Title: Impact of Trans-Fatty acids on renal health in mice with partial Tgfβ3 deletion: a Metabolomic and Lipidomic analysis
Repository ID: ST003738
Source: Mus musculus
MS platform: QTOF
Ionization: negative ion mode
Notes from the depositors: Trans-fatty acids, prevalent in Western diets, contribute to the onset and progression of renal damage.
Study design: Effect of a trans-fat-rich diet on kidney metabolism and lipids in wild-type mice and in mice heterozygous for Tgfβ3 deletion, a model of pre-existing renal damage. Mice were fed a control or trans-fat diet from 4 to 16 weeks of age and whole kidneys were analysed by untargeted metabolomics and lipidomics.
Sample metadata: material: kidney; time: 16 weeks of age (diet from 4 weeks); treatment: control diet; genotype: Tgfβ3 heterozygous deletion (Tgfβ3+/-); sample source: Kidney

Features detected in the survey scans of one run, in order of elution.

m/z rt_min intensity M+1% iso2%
178.952 28.14 1.3e3 - -
154.992 28.16 1.6e3 - -
449.971 28.16 9.5e2 - -
160.986 28.18 2.8e3 - -
233.946 28.18 1.2e3 - -
170.912 28.18 9.0e2 - -
129.976 28.19 2.3e3 - -
178.977 28.19 1.3e3 - -
962.934 28.19 8.9e2 - -
157.931 28.21 1.2e3 - -
180.900 28.23 2.0e3 - -
188.933 28.23 9.9e2 - -
270.975 28.23 8.7e2 - -
160.976 28.28 2.3e3 - -
188.947 28.29 1.7e3 - -
355.028 28.31 1.6e3 - -
203.941 28.31 1.3e3 - -
310.962 28.31 1.1e3 - -
371.901 28.31 1.0e3 - -
256.894 28.31 9.9e2 - -
220.979 28.34 2.1e3 - -
152.901 28.34 1.1e3 - -
129.938 28.36 1.3e3 - -
182.898 28.36 1.1e3 - -
1049.934 28.36 9.3e2 - -
488.966 28.38 1.1e3 - -
437.815 28.38 8.8e2 - -
462.967 28.39 9.9e2 - -
154.992 28.41 1.5e3 - -
336.876 28.41 9.1e2 - -
265.971 28.41 8.9e2 - -
118.980 28.43 1.8e3 - -
228.964 28.43 9.4e2 - -
165.979 28.43 8.8e2 - -
186.980 28.44 9.4e2 - -
219.967 28.46 1.1e3 - -
157.931 28.46 9.7e2 - -
165.041 28.46 9.2e2 - -
151.896 28.48 9.7e2 - -
117.936 28.48 9.3e2 - -
131.968 28.48 9.1e2 - -
324.887 28.51 1.3e3 - -
92.903 28.53 8.9e2 - -
211.918 28.54 1.7e3 - -
219.931 28.54 1.0e3 - -
134.960 28.54 1.0e3 - -
165.938 28.54 9.4e2 - -
746.967 28.56 1.0e3 - -
213.916 28.58 1.1e3 - -
262.911 28.59 8.9e2 - -
318.979 28.61 1.1e3 - -
233.946 28.61 1.1e3 - -
231.932 28.63 1.4e3 - -
278.913 28.63 1.0e3 - -
170.911 28.63 8.9e2 - -
188.947 28.64 1.8e3 - -
137.901 28.64 1.2e3 - -
690.964 28.64 1.1e3 - -
129.946 28.64 9.9e2 - -
173.909 28.64 9.1e2 - -
136.910 28.66 3.5e3 - -
174.908 28.66 1.1e3 - -
411.881 28.68 1.0e3 - -
104.996 28.68 9.1e2 - -
654.980 28.68 8.9e2 - -
180.900 28.69 2.1e3 - -
143.937 28.69 1.3e3 - -
263.869 28.69 1.1e3 - -
365.889 28.73 1.2e3 - -
117.936 28.73 1.1e3 - -
301.931 28.73 9.1e2 - -
199.899 28.73 8.8e2 - -
160.989 28.74 3.5e3 - -
129.941 28.76 9.6e2 - -
538.961 28.81 1.5e3 - -
105.014 28.81 9.0e2 - -
89.025 28.83 1.1e3 - -
692.958 28.83 9.2e2 - -
678.961 28.85 9.3e2 - -
588.957 28.88 1.9e3 - -
269.131 28.88 9.2e2 - -
592.837 28.88 9.0e2 - -
134.988 28.91 8.9e2 - -
160.986 28.93 2.5e3 - -
170.911 28.93 9.7e2 - -
120.990 28.95 1.1e3 - -
137.900 28.98 1.3e3 - -
560.977 28.98 9.3e2 - -
291.882 29.00 1.0e3 - -
488.831 29.01 1.2e3 - -
104.956 29.01 9.7e2 - -
219.966 29.03 1.2e3 - -
178.955 29.03 1.1e3 - -
270.978 29.03 8.8e2 - -
180.900 29.05 2.4e3 - -
165.979 29.06 1.1e3 - -
269.130 29.06 8.8e2 - -
135.904 29.08 3.4e3 - -
322.889 29.08 1.5e3 - -
152.899 29.08 1.1e3 - -
754.975 29.08 9.7e2 - -
268.982 29.10 1.3e3 - -
95.953 29.10 1.1e3 - -
574.970 29.10 8.7e2 - -
116.986 29.11 1.6e3 - -
180.914 29.11 1.5e3 - -
1024.936 29.11 1.1e3 - -
330.897 29.11 1.1e3 - -
165.041 29.16 9.2e2 - -
222.951 29.20 1.1e3 - -
118.943 29.20 9.9e2 - -
530.866 29.21 1.1e3 - -
166.924 29.21 1.1e3 - -
374.988 29.23 9.0e2 - -
103.950 29.23 8.8e2 - -
233.945 29.25 1.0e3 - -
188.933 29.26 1.1e3 - -
678.961 29.26 9.8e2 - -
160.976 29.28 2.3e3 - -
336.877 29.28 9.0e2 - -
165.938 29.30 1.0e3 - -
265.971 29.30 9.1e2 - -
225.898 29.30 8.7e2 - -
199.900 29.31 1.0e3 - -
174.997 29.33 1.1e3 - -
200.986 29.33 1.0e3 - -
164.979 29.33 9.3e2 - -
1004.958 29.35 1.0e3 - -
384.865 29.36 9.2e2 - -
130.888 29.40 1.2e3 - -
269.131 29.40 1.0e3 - -
94.981 29.41 1.4e3 - -
236.929 29.41 9.7e2 - -
135.911 29.43 1.9e3 - -
318.979 29.43 9.5e2 - -
123.005 29.45 1.7e3 - -
188.943 29.46 1.3e3 - -
1024.946 29.46 9.5e2 - -
229.917 29.46 9.4e2 - -
180.903 29.48 2.5e3 - -
263.870 29.48 9.3e2 - -
128.974 29.50 9.3e2 - -
338.874 29.51 3.0e3 - -
324.888 29.51 1.2e3 - -
335.863 29.51 9.5e2 - -
640.964 29.51 8.9e2 - -
219.967 29.53 1.2e3 - -
256.935 29.55 9.2e2 - -
680.057 29.55 9.1e2 - -
990.943 29.56 1.3e3 - -
256.894 29.56 1.1e3 - -
120.990 29.56 1.0e3 - -
1024.932 29.56 9.3e2 - -
216.967 29.56 8.8e2 - -
57.951 29.60 1.9e3 - -
398.884 29.60 9.0e2 - -
305.914 29.65 1.0e3 - -
178.976 29.66 1.1e3 - -
439.889 29.66 1.1e3 - -
165.041 29.66 9.7e2 - -
336.877 29.68 8.9e2 - -
788.942 29.70 3.0e3 - -
129.937 29.70 1.5e3 - -
104.965 29.70 9.6e2 - -
294.886 29.70 9.6e2 - -
200.987 29.71 9.6e2 - -
447.973 29.73 1.5e3 42 -
385.981 29.73 1.4e3 - -
108.990 29.73 9.7e2 - -
268.896 29.73 9.6e2 - -
152.901 29.75 1.1e3 - -
207.920 29.75 1.0e3 - -
228.964 29.75 8.9e2 - -
308.906 29.76 9.6e2 - -
174.997 29.76 9.3e2 - -
301.931 29.80 1.2e3 - -
276.899 29.80 1.0e3 - -
304.983 29.80 9.7e2 - -
472.968 29.81 1.2e3 - -
340.204 29.81 9.3e2 - -
233.942 29.84 1.3e3 - -
195.948 29.84 1.0e3 - -
738.946 29.86 3.1e3 - -
263.869 29.86 1.0e3 - -
199.900 29.86 1.0e3 - -
134.988 29.88 1.0e3 - -
596.006 29.89 9.7e2 - -
139.005 29.89 9.4e2 - -
165.938 29.91 9.2e2 - -
225.026 29.94 1.3e3 - -
191.931 29.94 1.1e3 - -
123.878 29.94 9.7e2 - -
624.964 29.94 9.1e2 - -
294.990 29.96 2.0e3 - -
116.986 29.96 1.5e3 - -
152.979 29.96 1.2e3 - -
256.934 29.96 1.1e3 - -
225.897 29.96 9.6e2 - -
141.890 29.98 8.9e2 - -
166.994 29.99 3.2e3 - -
